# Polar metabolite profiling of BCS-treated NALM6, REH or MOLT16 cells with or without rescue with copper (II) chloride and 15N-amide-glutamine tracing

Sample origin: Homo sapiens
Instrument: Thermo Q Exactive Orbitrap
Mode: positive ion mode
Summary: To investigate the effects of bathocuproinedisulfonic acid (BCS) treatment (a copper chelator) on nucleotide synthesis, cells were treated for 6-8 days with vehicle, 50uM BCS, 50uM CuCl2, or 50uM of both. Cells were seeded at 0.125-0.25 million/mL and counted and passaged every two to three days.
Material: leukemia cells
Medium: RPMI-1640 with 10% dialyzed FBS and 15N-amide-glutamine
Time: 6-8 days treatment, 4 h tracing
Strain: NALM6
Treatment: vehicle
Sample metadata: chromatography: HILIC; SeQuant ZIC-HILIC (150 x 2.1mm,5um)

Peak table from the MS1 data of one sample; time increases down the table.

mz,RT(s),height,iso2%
114.045,348,1.2e5,-
180.146,348,7.7e4,-
245.076,348,7.5e4,-
211.169,348,5.6e4,-
136.076,348,5.5e4,-
779.969,348,5.5e4,-
302.988,349,1.4e5,-
165.996,349,1.0e5,-
347.981,349,6.5e4,-
98.071,351,5.6e5,-
350.001,351,2.5e5,-
366.984,351,2.4e5,-
353.004,351,2.1e5,-
132.107,351,1.9e5,-
150.001,351,1.5e5,-
139.125,351,8.3e4,-
162.076,352,6.5e5,-
153.042,352,2.9e5,-
348.993,352,2.4e5,-
140.017,352,2.0e5,-
320.998,352,1.4e5,-
168.090,352,1.0e5,-
91.107,352,1.0e5,-
720.585,352,7.2e4,-
261.060,352,7.0e4,-
304.065,352,6.5e4,-
295.210,352,5.5e4,-
294.115,352,5.4e4,-
267.083,352,5.3e4,-
138.116,353,5.0e5,-
133.099,353,2.9e5,-
231.097,353,2.8e5,-
204.087,353,2.5e5,-
158.118,353,2.1e5,-
406.014,353,1.6e5,-
382.015,353,1.1e5,-
173.129,353,1.0e5,-
80.049,353,5.8e4,-
255.043,355,6.6e5,-
413.993,355,2.8e5,-
346.977,355,2.7e5,-
113.071,355,2.2e5,-
560.044,355,1.8e5,-
87.092,355,1.2e5,-
191.028,355,1.1e5,-
103.087,355,1.0e5,-
567.062,355,8.0e4,-
142.098,355,6.9e4,-
332.999,355,6.4e4,-
216.086,355,6.4e4,-
178.036,355,6.3e4,-
115.050,355,5.6e4,-
764.986,355,5.3e4,-
112.087,356,5.7e5,-
367.003,356,5.5e5,-
73.076,356,4.6e5,-
137.082,356,4.5e5,-
101.071,356,4.4e5,-
140.082,356,4.4e5,-
365.991,356,4.3e5,-
136.087,356,3.3e5,-
336.022,356,3.3e5,-
97.076,356,3.2e5,-
151.098,356,3.1e5,-
154.098,356,2.6e5,-
122.071,356,2.5e5,-
309.064,356,2.4e5,-
163.098,356,2.1e5,-
111.092,356,2.1e5,-
138.066,356,1.9e5,-
123.067,356,1.8e5,-
126.066,356,1.7e5,-
166.098,356,1.7e5,-
149.082,356,1.6e5,-
85.076,356,1.6e5,-
175.098,356,1.6e5,-
152.082,356,1.6e5,-
126.103,356,1.6e5,-
110.071,356,1.6e5,-
127.087,356,1.5e5,-
150.103,356,1.5e5,-
156.077,356,1.4e5,-
132.106,356,1.4e5,-
155.093,356,1.4e5,-
169.109,356,1.3e5,-
320.022,356,1.3e5,-
165.077,356,1.2e5,-
167.093,356,1.1e5,-
139.087,356,1.1e5,-
122.006,356,1.1e5,-
165.114,356,1.0e5,-
115.087,356,1.0e5,-
134.071,356,9.6e4,-
139.098,356,9.5e4,-
153.077,356,8.9e4,-
477.950,356,8.5e4,-
161.082,356,8.5e4,-
426.022,356,7.5e4,-
300.200,356,6.4e4,-
208.170,356,6.3e4,-
209.154,356,6.3e4,-
123.014,356,5.8e4,-
181.991,356,5.6e4,-
100.076,356,5.5e4,-
362.156,356,5.5e4,-
227.139,356,5.4e4,-
396.197,356,5.3e4,-
466.907,356,5.3e4,-
335.014,358,4.4e5,-
179.093,358,3.3e5,-
382.999,358,2.6e5,-
778.966,358,1.4e5,-
202.109,358,1.3e5,-
178.109,358,1.3e5,-
289.071,358,1.0e5,-
85.040,358,9.4e4,-
283.077,358,7.3e4,-
132.089,358,6.3e4,-
395.993,358,6.1e4,-
413.021,358,5.8e4,-
230.175,358,5.7e4,-
256.175,358,5.7e4,-
813.680,358,5.6e4,-
290.268,358,5.2e4,-
264.078,359,1.8e5,-
733.554,359,8.4e4,-
812.610,359,7.9e4,-
247.087,359,6.1e4,-
328.109,359,5.5e4,-
352.015,361,3.7e5,-
119.086,361,2.4e5,-
225.087,362,1.0e5,-
172.116,362,6.5e4,-
93.021,362,5.7e4,-
225.196,362,5.4e4,-
91.054,362,5.4e4,-
284.069,364,2.9e5,-
164.092,364,1.8e5,-
283.037,364,1.3e5,-
227.103,364,8.7e4,-
253.081,364,6.6e4,-
457.303,364,5.5e4,-
130.061,365,1.6e5,-
277.102,365,8.4e4,-
369.000,365,6.9e4,-
194.085,365,6.6e4,-
664.455,365,6.1e4,-
536.166,365,5.7e4,-
280.161,367,5.4e4,-
146.060,368,1.5e5,-
299.122,368,8.7e4,-
135.102,368,7.3e4,-
304.065,368,5.8e4,-
188.129,368,5.5e4,-
164.067,370,7.8e4,-
160.060,371,6.5e5,-
159.092,371,1.0e5,-
144.081,371,9.3e4,-
143.034,371,6.4e4,-
681.477,371,6.3e4,-
125.023,371,5.8e4,-
112.087,372,3.8e5,-
97.076,372,2.6e5,-
73.076,372,1.8e5,-
110.071,372,1.7e5,-
123.067,372,1.5e5,-
164.082,372,1.2e5,-
176.092,372,1.2e5,-
150.103,372,1.0e5,-
161.082,372,8.9e4,-
168.113,372,8.3e4,-
194.104,372,8.3e4,-
218.103,372,7.2e4,-
117.066,372,6.3e4,-
137.082,374,4.2e5,-
140.082,374,3.7e5,-
101.071,374,3.0e5,-
125.082,374,2.9e5,-
309.064,374,2.5e5,-
122.071,374,2.4e5,-
131.082,374,2.3e5,-
151.098,374,2.3e5,-
138.066,374,2.1e5,-
163.098,374,1.8e5,-
152.082,374,1.6e5,-
126.066,374,1.5e5,-
149.082,374,1.5e5,-
167.093,374,1.5e5,-
175.098,374,1.4e5,-
193.109,374,1.3e5,-
148.087,374,1.2e5,-
166.098,374,1.1e5,-
170.093,374,1.1e5,-
191.093,374,1.1e5,-
169.109,374,1.0e5,-
139.098,374,1.0e5,-
138.103,374,1.0e5,-
134.071,374,9.7e4,-
784.578,374,7.5e4,-
448.232,374,6.5e4,-
